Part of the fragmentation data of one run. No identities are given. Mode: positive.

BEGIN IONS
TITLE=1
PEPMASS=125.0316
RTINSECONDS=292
104.024 100
106.946 70
125.028 63
114.069 52
END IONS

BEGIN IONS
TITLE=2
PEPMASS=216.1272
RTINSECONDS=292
105.054 100
158.150 61
214.158 58
167.806 51
155.073 46
179.003 45
151.942 40
137.954 38
195.985 27
END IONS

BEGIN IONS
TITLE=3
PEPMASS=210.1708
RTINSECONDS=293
100.100 100
165.136 83
175.092 71
193.948 63
110.096 59
153.081 53
111.078 51
155.987 45
195.123 45
210.168 44
137.138 42
150.105 41
136.118 40
168.066 37
111.112 34
137.056 26
END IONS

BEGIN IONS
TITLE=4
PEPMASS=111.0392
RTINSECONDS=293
96.011 100
100.030 90
99.011 77
87.005 74
END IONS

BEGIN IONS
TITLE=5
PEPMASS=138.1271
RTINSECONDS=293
138.131 100
96.081 99
102.976 61
126.030 56
95.084 53
121.028 47
82.060 42
118.959 32
END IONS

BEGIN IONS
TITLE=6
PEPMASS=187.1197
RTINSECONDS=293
187.119 100
130.021 61
165.957 43
163.121 40
95.086 35
111.859 33
158.033 16
END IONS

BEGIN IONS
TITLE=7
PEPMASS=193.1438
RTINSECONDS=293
83.074 100
96.083 57
141.973 51
135.044 50
170.072 50
82.067 46
136.074 46
138.125 46
85.082 41
128.982 36
100.074 35
84.075 34
105.069 22
143.079 9
END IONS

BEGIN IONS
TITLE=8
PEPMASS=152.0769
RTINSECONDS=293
125.001 100
138.066 87
150.127 87
124.032 86
140.047 86
141.070 79
116.001 72
118.985 60
135.097 55
108.042 52
121.026 47
133.937 32
138.022 31
END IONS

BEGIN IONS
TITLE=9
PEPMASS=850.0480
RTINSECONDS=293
807.997 100
808.987 47
850.046 47
455.327 36
626.814 32
357.971 32
231.909 31
402.146 31
509.210 30
762.723 29
675.994 29
251.957 27
319.944 27
592.129 26
583.981 24
543.967 23
559.178 23
676.404 23
END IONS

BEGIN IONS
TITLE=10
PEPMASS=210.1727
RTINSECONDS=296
143.999 100
128.996 88
100.106 79
192.928 74
175.094 72
121.061 68
198.059 68
137.060 67
134.011 63
123.115 60
143.084 60
150.095 58
206.061 53
154.989 42
184.120 40
193.140 40
198.081 23
END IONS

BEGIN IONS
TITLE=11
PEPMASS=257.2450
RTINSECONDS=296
153.052 100
125.097 99
143.103 81
89.063 79
193.019 75
234.136 75
173.153 65
240.152 60
163.152 50
211.068 49
214.965 47
END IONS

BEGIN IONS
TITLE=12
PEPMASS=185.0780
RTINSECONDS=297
185.081 100
165.166 46
166.072 43
134.011 39
81.067 39
84.961 38
140.005 36
143.999 28
END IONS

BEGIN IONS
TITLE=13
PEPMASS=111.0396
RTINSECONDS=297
87.004 100
97.025 92
88.024 50
96.015 47
99.013 44
79.015 43
111.039 41
93.060 24
97.066 15
END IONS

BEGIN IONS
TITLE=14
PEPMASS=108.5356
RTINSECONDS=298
98.512 100
98.011 28
97.513 28
89.506 27
99.718 15
98.468 14
98.825 7
END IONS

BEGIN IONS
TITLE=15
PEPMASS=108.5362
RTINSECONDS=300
98.512 100
87.004 63
89.508 30
87.500 27
END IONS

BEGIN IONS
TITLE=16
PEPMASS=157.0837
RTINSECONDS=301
157.085 100
155.110 26
114.090 15
END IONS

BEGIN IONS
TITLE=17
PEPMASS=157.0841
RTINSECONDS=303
157.083 100
113.033 32
106.991 26
END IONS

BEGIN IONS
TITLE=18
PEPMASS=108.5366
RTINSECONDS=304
96.009 100
99.925 60
101.884 30
END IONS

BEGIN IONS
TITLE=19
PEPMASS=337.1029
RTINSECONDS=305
337.106 100
303.103 21
319.278 19
335.177 19
291.124 17
236.044 17
334.755 16
214.001 16
314.146 15
295.134 15
309.132 15
321.264 15
239.136 14
316.186 14
321.172 14
320.182 13
145.098 12
255.091 12
END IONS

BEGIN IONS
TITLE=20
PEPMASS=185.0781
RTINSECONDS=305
185.077 100
139.110 53
162.011 41
163.116 34
149.132 28
97.977 5
END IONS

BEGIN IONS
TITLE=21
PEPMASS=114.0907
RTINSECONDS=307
114.092 100
91.541 13
END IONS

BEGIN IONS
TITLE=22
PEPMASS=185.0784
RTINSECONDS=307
163.113 100
149.127 96
172.103 95
110.067 93
150.910 89
178.068 89
99.943 84
179.976 80
END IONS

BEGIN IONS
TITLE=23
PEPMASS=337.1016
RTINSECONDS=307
85.104 100
278.095 94
191.054 85
253.085 80
220.019 76
291.131 72
254.932 70
316.147 70
117.089 68
171.136 68
107.067 66
314.146 65
89.057 63
227.123 63
335.286 63
287.263 62
319.286 62
287.145 58
END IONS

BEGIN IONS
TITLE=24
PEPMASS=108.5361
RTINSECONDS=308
98.511 100
99.526 35
97.515 31
87.002 29
100.024 13
END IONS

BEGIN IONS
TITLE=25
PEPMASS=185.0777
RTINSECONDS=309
185.077 100
153.064 49
134.975 44
98.962 43
109.103 42
157.990 35
127.093 33
125.984 32
116.973 31
148.100 4
END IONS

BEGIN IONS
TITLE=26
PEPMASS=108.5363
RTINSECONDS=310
96.007 100
99.855 98
87.004 86
END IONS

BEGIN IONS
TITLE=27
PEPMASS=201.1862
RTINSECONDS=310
201.184 100
183.150 28
196.966 26
155.969 25
149.971 24
179.102 23
179.123 22
159.114 21
159.945 21
89.061 20
97.113 20
102.976 15
123.117 14
END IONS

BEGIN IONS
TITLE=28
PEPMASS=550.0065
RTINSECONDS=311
526.986 100
531.502 96
321.211 57
454.496 57
377.867 51
467.171 51
355.201 49
532.011 49
322.991 48
95.007 46
270.984 46
442.013 46
509.991 43
394.327 41
454.937 41
505.967 38
411.154 37
508.304 35
END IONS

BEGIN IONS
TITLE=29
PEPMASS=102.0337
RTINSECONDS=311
97.028 100
84.011 27
88.028 19
END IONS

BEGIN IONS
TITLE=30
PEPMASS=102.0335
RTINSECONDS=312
88.023 100
97.030 51
79.017 45
84.960 45
END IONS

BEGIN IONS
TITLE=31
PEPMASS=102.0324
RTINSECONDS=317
88.022 100
79.017 68
91.027 31
97.043 30
97.028 29
90.026 26
100.030 25
84.959 25
88.083 10
END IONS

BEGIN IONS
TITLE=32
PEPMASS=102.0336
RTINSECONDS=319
99.528 100
81.519 69
90.526 48
97.529 46
97.027 37
END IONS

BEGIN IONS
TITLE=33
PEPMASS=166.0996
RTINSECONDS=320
143.997 100
126.001 60
120.982 56
107.049 52
151.108 47
80.949 44
162.016 35
130.983 32
END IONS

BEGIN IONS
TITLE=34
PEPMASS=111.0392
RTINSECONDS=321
99.011 100
97.029 73
100.036 61
88.024 53
96.011 50
87.003 48
100.895 20
END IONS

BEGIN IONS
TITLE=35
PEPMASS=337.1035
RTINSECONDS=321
337.103 100
319.279 59
321.325 58
121.032 37
176.121 34
279.150 33
294.069 33
307.120 33
188.074 33
262.906 30
101.057 29
313.160 29
249.015 28
275.152 28
316.182 28
132.980 28
294.915 28
298.160 28
END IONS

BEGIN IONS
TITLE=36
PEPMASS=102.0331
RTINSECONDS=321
97.029 100
88.023 74
79.017 65
91.025 48
90.017 44
100.029 44
84.958 37
79.054 25
END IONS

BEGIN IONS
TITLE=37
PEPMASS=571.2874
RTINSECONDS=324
437.191 100
438.199 51
359.100 15
245.978 14
125.028 14
189.924 13
391.198 13
439.188 13
302.014 12
313.195 12
456.147 12
549.070 11
486.080 11
362.139 10
441.311 10
89.055 9
298.992 8
391.080 8
END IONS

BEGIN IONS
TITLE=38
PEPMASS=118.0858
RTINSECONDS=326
118.085 100
112.978 18
END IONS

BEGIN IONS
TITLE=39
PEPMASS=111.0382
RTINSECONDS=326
97.027 100
99.013 99
89.020 94
88.022 83
79.016 81
87.002 68
97.975 14
END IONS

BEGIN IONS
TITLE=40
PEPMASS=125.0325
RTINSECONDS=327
102.030 100
113.025 100
106.999 28
END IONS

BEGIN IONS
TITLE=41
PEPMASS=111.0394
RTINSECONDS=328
87.004 100
111.043 88
97.932 87
99.011 82
88.902 81
100.136 62
97.906 43
END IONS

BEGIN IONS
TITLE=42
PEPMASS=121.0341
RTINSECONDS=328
84.959 100
88.023 99
111.034 90
104.007 82
109.034 82
97.031 81
102.032 69
79.084 35
91.086 34
END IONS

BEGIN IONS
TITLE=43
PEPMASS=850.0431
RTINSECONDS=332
808.004 100
661.243 36
87.043 35
622.819 30
805.962 29
213.995 28
243.947 28
563.965 28
375.297 26
675.982 26
688.646 25
258.851 24
568.771 24
731.997 24
573.356 23
678.945 23
812.522 23
368.981 22
END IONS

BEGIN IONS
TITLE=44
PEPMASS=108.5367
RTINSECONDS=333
87.003 100
90.945 39
96.025 29
98.938 16
END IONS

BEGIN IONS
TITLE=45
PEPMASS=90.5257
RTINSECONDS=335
79.015 100
END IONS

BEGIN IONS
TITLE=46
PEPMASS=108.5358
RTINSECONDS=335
87.007 100
96.009 77
106.037 43
98.956 26
END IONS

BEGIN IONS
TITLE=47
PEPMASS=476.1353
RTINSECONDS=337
229.085 100
303.055 73
321.065 39
151.038 32
230.086 31
267.030 28
251.069 28
285.042 24
274.013 16
304.057 16
322.068 12
286.048 9
231.090 9
259.029 8
153.045 8
373.175 8
229.127 7
325.051 7
END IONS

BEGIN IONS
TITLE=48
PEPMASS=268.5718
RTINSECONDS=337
229.086 100
267.030 92
151.038 84
266.067 44
260.126 42
97.066 36
110.108 34
230.088 33
257.006 33
229.272 31
115.035 31
257.069 28
261.050 28
241.015 27
211.158 26
228.236 26
265.994 26
189.122 25
END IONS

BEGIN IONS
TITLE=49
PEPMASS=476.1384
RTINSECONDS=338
229.088 100
321.064 45
285.042 39
251.066 27
303.054 24
230.089 22
267.031 20
151.036 20
274.012 14
362.093 13
105.038 11
322.065 10
223.007 9
256.008 8
307.037 7
256.999 7
268.032 7
304.058 7
END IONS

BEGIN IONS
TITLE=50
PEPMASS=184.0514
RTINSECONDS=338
159.965 100
182.051 79
107.084 69
152.026 68
122.011 66
161.043 64
143.994 63
131.013 62
113.969 60
153.057 60
184.050 60
124.005 56
137.052 56
173.046 55
180.016 54
141.957 50
170.036 49
179.981 41
END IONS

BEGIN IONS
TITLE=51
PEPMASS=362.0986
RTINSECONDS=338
229.086 100
321.065 44
151.041 29
322.062 28
319.033 26
285.039 25
230.091 23
303.049 22
267.029 15
177.054 14
321.204 13
325.056 12
105.033 12
317.023 12
304.059 11
360.054 11
168.048 10
319.066 10
END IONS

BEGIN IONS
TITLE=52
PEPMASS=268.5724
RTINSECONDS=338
229.087 100
266.068 69
151.040 60
257.062 47
152.045 46
251.075 44
105.008 39
241.030 36
230.083 33
157.084 30
224.011 30
242.016 30
259.040 30
253.142 29
164.914 28
248.012 28
233.227 27
234.185 26
END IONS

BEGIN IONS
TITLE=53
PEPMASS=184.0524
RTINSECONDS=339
159.973 100
151.034 95
97.966 75
173.040 69
184.055 62
160.970 57
95.083 55
122.014 53
109.109 52
141.084 49
113.004 47
162.003 47
141.957 45
125.033 43
90.909 41
175.005 38
125.984 37
177.976 35
END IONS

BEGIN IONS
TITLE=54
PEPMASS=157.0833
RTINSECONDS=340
157.082 100
139.115 15
99.425 2
END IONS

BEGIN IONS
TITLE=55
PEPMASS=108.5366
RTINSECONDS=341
98.510 100
87.001 69
97.515 52
98.284 38
98.160 26
END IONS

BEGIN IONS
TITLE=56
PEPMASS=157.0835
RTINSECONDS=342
157.084 100
83.084 35
126.048 27
119.959 26
134.958 24
95.086 22
142.066 19
92.941 18
131.998 18
90.972 17
END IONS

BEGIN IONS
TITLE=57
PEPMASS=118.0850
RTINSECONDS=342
118.088 100
116.151 36
107.529 27
END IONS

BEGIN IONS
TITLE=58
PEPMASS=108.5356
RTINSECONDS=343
87.003 100
98.013 84
98.030 50
96.008 13
END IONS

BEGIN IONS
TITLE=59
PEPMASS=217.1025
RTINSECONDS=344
217.104 100
212.836 73
133.925 58
137.127 50
132.987 44
91.040 42
135.933 40
99.987 39
82.947 36
180.959 36
152.050 30
END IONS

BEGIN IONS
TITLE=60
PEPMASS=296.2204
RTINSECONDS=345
167.081 100
239.238 72
296.216 69
200.092 62
237.258 56
128.112 49
236.014 47
257.245 46
229.797 44
236.934 38
255.024 38
279.008 37
187.148 36
107.049 35
275.149 30
END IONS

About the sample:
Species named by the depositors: Homo sapiens
Mass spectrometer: maXis
Study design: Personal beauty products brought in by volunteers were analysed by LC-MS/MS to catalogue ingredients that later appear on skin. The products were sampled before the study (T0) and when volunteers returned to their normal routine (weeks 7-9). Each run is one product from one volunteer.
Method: UPLC-Q-TOF maXis positive mode
Material: personal beauty product
Project: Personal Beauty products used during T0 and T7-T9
